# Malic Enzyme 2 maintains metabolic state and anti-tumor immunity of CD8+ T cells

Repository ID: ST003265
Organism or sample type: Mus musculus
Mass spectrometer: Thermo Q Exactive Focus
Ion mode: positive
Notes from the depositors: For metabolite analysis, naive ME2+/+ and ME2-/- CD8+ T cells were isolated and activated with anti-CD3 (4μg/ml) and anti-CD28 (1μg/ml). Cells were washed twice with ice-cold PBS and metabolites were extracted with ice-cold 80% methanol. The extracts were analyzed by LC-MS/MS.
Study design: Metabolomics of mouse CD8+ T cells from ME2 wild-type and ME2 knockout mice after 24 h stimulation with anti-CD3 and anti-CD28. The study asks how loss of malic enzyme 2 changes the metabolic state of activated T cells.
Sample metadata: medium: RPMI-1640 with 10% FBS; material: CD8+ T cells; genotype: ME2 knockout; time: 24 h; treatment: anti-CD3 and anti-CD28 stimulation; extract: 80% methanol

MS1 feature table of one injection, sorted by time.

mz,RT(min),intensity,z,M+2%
162.009,11.11,1.3e5,-,-
179.035,11.13,7.9e5,-,-
181.033,11.13,3.3e5,-,-
368.946,11.13,1.6e5,-,-
162.929,11.13,1.6e5,-,-
396.395,11.13,1.2e5,-,-
144.983,11.14,4.6e5,-,-
138.968,11.16,3.9e5,-,-
502.974,11.16,1.6e5,-,-
179.994,11.17,1.3e5,-,-
286.943,11.19,2.3e5,-,-
186.995,11.22,1.6e6,-,-
220.971,11.22,6.5e5,-,-
302.974,11.22,4.9e5,-,-
296.957,11.22,2.1e5,-,-
72.081,11.23,9.7e5,-,-
338.968,11.23,5.6e5,1,-
134.997,11.23,1.5e5,-,-
85.076,11.25,3.3e5,-,-
389.312,11.25,1.8e5,-,-
362.929,11.25,1.5e5,-,-
177.135,11.25,1.2e5,-,-
445.375,11.26,3.3e5,1,-
201.026,11.26,1.8e5,-,-
140.006,11.26,1.4e5,-,-
125.107,11.28,1.3e6,1,-
378.960,11.28,1.5e5,-,-
142.134,11.29,1.4e6,1,-
375.898,11.29,1.3e5,-,-
169.986,11.31,2.0e6,-,-
204.940,11.34,2.4e5,-,-
104.121,11.34,1.5e5,-,-
351.936,11.34,1.5e5,-,-
456.922,11.34,1.3e5,-,-
148.004,11.35,2.1e6,-,-
222.055,11.35,2.6e5,-,-
269.933,11.37,2.4e5,1,-
195.018,11.37,1.1e5,-,-
166.054,11.39,1.6e5,-,-
846.293,11.39,1.4e5,-,-
229.994,11.40,1.3e5,-,-
318.113,11.42,5.6e5,-,-
104.122,11.42,3.2e5,-,-
237.945,11.42,2.2e5,-,-
340.095,11.42,1.5e5,-,-
409.978,11.42,1.3e5,-,-
367.968,11.42,1.2e5,-,-
392.969,11.43,1.7e5,-,-
255.981,11.43,1.5e5,-,-
306.994,11.43,1.4e5,-,-
165.055,11.45,2.1e5,-,-
160.045,11.45,2.0e5,-,-
286.998,11.45,1.2e5,-,-
182.081,11.46,8.1e5,1,-
258.167,11.46,4.5e5,-,-
203.961,11.46,2.8e5,-,-
416.930,11.46,1.9e5,-,-
136.076,11.46,1.6e5,-,-
128.018,11.48,1.3e6,-,-
199.119,11.48,7.9e5,-,-
177.007,11.48,4.1e5,-,-
204.995,11.49,9.4e5,-,-
218.034,11.49,5.1e5,-,-
223.006,11.51,6.1e5,-,-
158.996,11.51,3.2e5,-,-
183.061,11.51,2.2e5,-,-
189.018,11.51,1.7e5,-,-
263.985,11.51,1.6e5,-,-
404.993,11.51,1.2e5,-,-
172.028,11.51,1.1e5,-,-
104.109,11.52,1.2e6,-,-
142.035,11.52,1.2e6,-,-
245.972,11.52,7.3e5,-,-
104.092,11.52,4.5e5,-,-
327.975,11.52,4.0e5,-,-
344.032,11.52,3.7e5,1,-
350.958,11.52,2.9e5,-,-
150.000,11.52,2.1e5,-,-
181.982,11.52,1.4e5,-,-
310.965,11.54,5.2e5,-,-
185.960,11.54,4.1e5,-,-
285.964,11.54,2.9e5,-,-
538.162,11.54,1.8e5,-,-
207.028,11.54,1.3e5,-,-
165.051,11.55,1.8e6,-,-
246.022,11.55,6.4e5,-,-
196.918,11.55,2.3e5,-,-
275.950,11.55,2.1e5,-,-
174.160,11.57,8.6e5,-,-
105.104,11.57,4.8e5,-,-
330.010,11.57,1.9e5,-,-
125.107,11.58,1.3e6,1,-
104.110,11.58,3.6e5,-,-
209.978,11.60,4.2e5,-,-
251.989,11.60,2.8e5,-,-
215.100,11.61,1.7e6,1,-
142.134,11.61,1.3e6,1,-
491.029,11.61,2.5e5,-,-
174.014,11.61,1.2e5,-,-
413.998,11.63,2.9e5,-,-
171.076,11.63,2.3e5,-,-
171.982,11.63,2.1e5,-,-
163.978,11.63,1.5e5,-,-
563.926,11.63,1.2e5,-,-
534.469,11.63,1.2e5,-,-
462.939,11.63,1.1e5,-,-
171.149,11.64,8.9e5,-,-
74.096,11.64,8.0e5,-,-
457.962,11.64,4.1e5,-,-
435.980,11.64,3.9e5,-,-
332.956,11.64,3.2e5,-,-
714.009,11.64,1.5e5,-,-
626.950,11.64,1.5e5,-,-
127.019,11.64,1.4e5,-,-
105.111,11.66,2.3e6,-,-
316.982,11.66,1.6e6,-,-
251.037,11.66,9.8e5,-,-
420.015,11.66,9.5e5,-,-
610.976,11.66,5.4e5,-,-
295.000,11.66,5.1e5,-,-
398.033,11.66,5.0e5,-,-
108.011,11.66,4.2e5,-,-
523.048,11.66,3.2e5,-,-
127.021,11.66,3.1e5,-,-
134.081,11.66,3.1e5,-,-
567.012,11.66,2.6e5,-,-
757.973,11.66,2.0e5,-,-
497.955,11.66,1.9e5,-,-
469.047,11.66,1.9e5,-,-
582.977,11.66,1.8e5,-,-
692.027,11.66,1.6e5,-,-
465.975,11.66,1.4e5,-,-
503.972,11.66,1.4e5,-,-
72.081,11.67,2.2e6,-,-
441.997,11.67,8.1e5,-,-
588.994,11.67,3.4e5,-,-
143.049,11.67,3.0e5,-,-
604.958,11.67,2.7e5,-,-
545.030,11.67,2.5e5,-,-
479.953,11.67,2.2e5,-,-
273.018,11.67,1.6e5,-,-
422.947,11.67,1.6e5,-,-
548.957,11.67,1.6e5,-,-
729.974,11.67,1.5e5,-,-
104.093,11.67,1.3e5,-,-
839.024,11.67,1.2e5,-,-
670.045,11.67,1.2e5,-,-
817.042,11.67,1.2e5,-,-
463.979,11.69,9.8e5,-,-
262.165,11.69,6.9e5,1,-
356.975,11.69,3.5e5,-,-
751.955,11.69,2.0e5,-,-
318.978,11.69,1.5e5,-,-
735.991,11.69,1.2e5,-,-
141.066,11.70,8.2e5,-,-
237.075,11.70,4.5e5,1,-
257.172,11.70,3.8e5,-,-
156.077,11.70,3.6e5,-,-
281.048,11.70,1.2e5,-,-
350.049,11.72,3.2e5,-,-
401.960,11.72,2.2e5,-,-
200.116,11.72,1.1e5,-,-
374.941,11.73,2.4e5,-,-
117.102,11.75,1.6e6,1,-
171.149,11.75,8.7e5,-,-
74.096,11.76,7.1e5,-,-
162.050,11.76,2.4e5,-,-
158.165,11.78,1.8e6,-,-
198.025,11.78,4.9e5,-,-
251.124,11.78,4.0e5,-,-
254.963,11.78,2.0e5,-,-
70.065,11.80,4.6e5,-,-
315.943,11.80,1.8e5,-,-
381.914,11.81,1.3e5,-,-
294.956,11.81,1.2e5,-,-
259.190,11.81,1.2e5,-,-
229.155,11.83,2.0e6,1,-
128.954,11.83,1.7e6,-,-
204.116,11.83,6.7e5,-,-
289.049,11.83,5.7e5,1,-
204.056,11.83,4.6e5,-,-
204.111,11.83,1.8e5,-,-
204.114,11.84,3.1e5,-,-
214.089,11.84,1.2e5,-,-
167.031,11.86,4.4e5,-,-
144.102,11.86,1.5e5,-,-
226.105,11.87,1.7e6,1,-
200.023,11.87,7.0e5,-,-
145.050,11.87,6.6e5,-,-
205.120,11.87,5.1e5,1,-
85.029,11.87,2.1e5,-,-
117.139,11.87,1.2e5,-,-
85.028,11.89,1.2e6,1,-
286.943,11.89,1.5e5,-,-
204.164,11.90,2.9e5,-,-
194.115,11.90,1.2e5,-,-
128.953,11.92,2.1e6,-,-
204.128,11.92,7.8e5,-,-
537.166,11.92,2.5e5,-,-
242.953,11.92,1.6e5,-,-
204.137,11.92,1.2e5,-,-
202.960,11.93,1.9e5,-,-
262.201,11.93,1.6e5,-,-
221.042,11.95,2.1e5,-,-
158.165,11.96,1.9e6,-,-
104.071,11.96,1.8e6,-,-
282.120,11.96,6.3e5,-,-
308.055,11.96,4.4e5,-,-
325.081,11.96,2.9e5,-,-
330.037,11.96,2.6e5,-,-
274.910,11.96,2.5e5,-,-
352.019,11.96,1.6e5,-,-
88.076,11.98,1.0e6,-,-
122.083,11.98,3.3e5,-,-
320.065,11.98,1.2e5,-,-
144.063,11.99,7.1e5,-,-
301.021,11.99,1.5e5,-,-
171.149,12.01,1.0e6,-,-
263.061,12.01,2.5e5,-,-
385.131,12.01,1.7e5,-,-
279.039,12.02,1.1e6,1,-
206.072,12.02,6.7e5,1,-
228.098,12.04,2.2e5,-,-
130.086,12.04,1.2e5,-,-
104.992,12.05,2.2e6,-,-
227.050,12.08,2.9e5,-,-
203.046,12.08,1.2e5,-,-
80.948,12.10,1.9e5,-,-
165.013,12.10,1.8e5,-,-
135.003,12.10,1.3e5,-,-
201.055,12.10,1.3e5,-,-
400.112,12.10,1.1e5,-,-
204.072,12.11,3.1e5,1,-
302.052,12.11,1.6e5,-,-
264.013,12.11,1.5e5,-,-
327.008,12.11,1.5e5,-,-
284.998,12.11,1.2e5,-,-
220.049,12.13,1.4e6,1,-
281.102,12.13,6.5e5,1,-
303.084,12.13,2.7e5,-,-
324.126,12.13,2.6e5,-,-
265.124,12.13,2.3e5,-,-
344.097,12.13,1.9e5,-,-
329.041,12.13,1.5e5,-,-
261.076,12.13,1.5e5,-,-
238.060,12.13,1.5e5,-,-
341.123,12.13,1.4e5,-,-
250.892,12.13,1.2e5,-,-
317.079,12.13,1.1e5,-,-
242.031,12.14,6.0e5,-,-
251.141,12.14,3.7e5,-,-
273.123,12.14,3.4e5,-,-
200.020,12.14,2.6e5,-,-
166.045,12.14,2.3e5,-,-
226.053,12.14,1.9e5,-,-
245.006,12.14,1.9e5,-,-
332.112,12.14,1.7e5,-,-
225.029,12.14,1.4e5,-,-
405.098,12.14,1.4e5,-,-
362.073,12.14,1.2e5,-,-
141.113,12.16,9.9e5,-,-
206.072,12.16,4.4e5,-,-
264.087,12.16,3.5e5,-,-
187.108,12.16,1.6e5,-,-
297.073,12.16,1.5e5,-,-
117.074,12.19,1.1e6,-,-
225.034,12.19,5.7e5,-,-
384.119,12.19,4.8e5,-,-
122.062,12.19,3.0e5,-,-
231.145,12.19,1.8e5,-,-
116.067,12.19,1.6e5,-,-
203.058,12.19,1.4e5,-,-
274.274,12.19,1.2e5,-,-
204.056,12.21,1.3e6,-,-
242.105,12.21,4.2e5,1,-
107.967,12.21,2.9e5,-,-
158.092,12.21,1.5e5,-,-
224.095,12.21,1.3e5,-,-
198.097,12.24,1.6e5,-,-
285.005,12.24,1.4e5,-,-
158.012,12.25,2.1e6,-,-
174.124,12.25,3.1e5,-,-
263.074,12.25,2.7e5,-,-
200.027,12.25,2.5e5,-,-
118.075,12.25,2.1e5,-,-
232.049,12.25,1.4e5,-,-
340.098,12.25,1.3e5,-,-
371.963,12.25,1.3e5,-,-
219.026,12.27,9.9e5,-,-
214.039,12.27,3.6e5,-,-
116.073,12.27,3.2e5,-,-
116.068,12.27,3.0e5,-,-
205.057,12.27,2.9e5,-,-
358.368,12.27,1.9e5,1,-
265.999,12.27,1.7e5,-,-
116.074,12.27,1.6e5,-,-
172.133,12.27,1.4e5,-,-
242.037,12.27,1.3e5,-,-
299.974,12.27,1.2e5,-,-
160.034,12.28,1.3e6,1,-
142.134,12.28,6.5e5,-,-
244.079,12.28,5.9e5,-,-
288.087,12.28,2.1e5,-,-
116.088,12.28,1.4e5,-,-
116.054,12.28,1.4e5,-,-
254.031,12.28,1.2e5,-,-
138.053,12.30,7.4e5,-,-
186.058,12.30,2.4e5,-,-
430.162,12.30,2.3e5,-,-
297.080,12.30,2.0e5,-,-
236.020,12.30,1.9e5,-,-
116.053,12.30,1.9e5,-,-
305.991,12.30,1.8e5,-,-
150.112,12.30,1.7e5,-,-
318.116,12.30,1.5e5,-,-
245.012,12.30,1.4e5,-,-
219.018,12.31,1.4e5,-,-
386.124,12.33,2.0e5,-,-
215.139,12.33,1.5e5,-,-
173.078,12.33,1.3e5,-,-
360.324,12.34,4.9e5,-,-
318.024,12.34,1.6e5,-,-
392.314,12.34,1.5e5,-,-
359.124,12.36,5.2e5,-,-
323.077,12.36,4.2e5,-,-
262.077,12.37,6.1e5,1,-
256.069,12.37,1.8e5,-,-
224.122,12.37,1.5e5,-,-
250.178,12.37,1.5e5,-,-
218.113,12.39,1.2e6,1,-
217.107,12.39,1.6e5,-,-
184.980,12.40,1.1e5,-,-
98.071,12.42,1.6e5,-,-
106.086,12.45,1.8e5,-,-
205.082,12.46,2.6e5,-,-
90.091,12.46,2.3e5,-,-
408.308,12.46,1.9e5,-,-
226.180,12.46,1.6e5,-,-
361.327,12.46,1.4e5,-,-
219.047,12.46,1.4e5,-,-
425.215,12.46,1.4e5,-,-
234.918,12.49,4.6e5,-,-
168.946,12.49,2.3e5,-,-
171.076,12.51,2.1e5,-,-
340.882,12.51,1.5e5,-,-
338.342,12.53,8.6e5,1,-
247.058,12.56,8.5e5,-,-
282.279,12.56,2.7e5,-,-
269.040,12.56,2.3e5,-,-
291.022,12.56,1.7e5,-,-
319.895,12.56,1.7e5,-,-
274.910,12.58,2.8e5,-,-
374.858,12.58,1.1e5,-,-
297.166,12.60,5.8e5,-,-
319.148,12.60,4.0e5,1,-
293.044,12.60,3.2e5,-,-
253.924,12.60,1.4e5,-,-
315.026,12.60,1.3e5,-,-
144.102,12.65,3.2e5,-,-
268.893,12.65,2.6e5,-,-
162.929,12.65,2.1e5,-,-
247.907,12.65,1.1e5,-,-
202.922,12.68,3.4e5,-,-
245.113,12.70,1.2e5,-,-
104.992,12.72,1.6e6,-,-
244.932,12.72,1.5e5,-,-
313.879,12.72,1.1e5,-,-
204.134,12.77,8.5e5,-,-
204.940,12.77,2.0e5,-,-
308.886,12.79,1.2e5,-,-
128.954,12.82,1.8e6,-,-
132.066,12.89,1.1e6,-,-
130.086,12.89,3.4e5,-,-
182.090,12.91,3.8e5,-,-
122.081,12.93,1.4e6,-,-
101.071,12.93,4.5e5,-,-
212.975,12.93,1.6e5,-,-
190.993,12.96,3.1e5,-,-
148.060,12.98,1.6e6,-,-
130.050,13.03,9.6e5,-,-
176.128,13.05,4.8e5,-,-
148.043,13.05,1.5e5,-,-
383.400,13.07,2.1e5,-,-
147.113,13.07,1.9e5,-,-
298.984,13.07,1.6e5,-,-
158.013,13.10,2.4e6,-,-
431.384,13.10,2.9e5,-,-
253.999,13.10,2.3e5,-,-
132.066,13.12,2.2e6,-,-
143.082,13.12,2.2e5,-,-
247.982,13.12,1.3e5,-,-
192.024,13.14,1.3e6,1,-
214.006,13.14,8.5e5,-,-
383.041,13.14,3.4e5,-,-
361.060,13.14,3.4e5,-,-
170.012,13.14,3.1e5,-,-
405.023,13.14,1.6e5,-,-
249.016,13.14,1.6e5,-,-
355.042,13.14,1.3e5,-,-
130.050,13.17,2.1e6,-,-
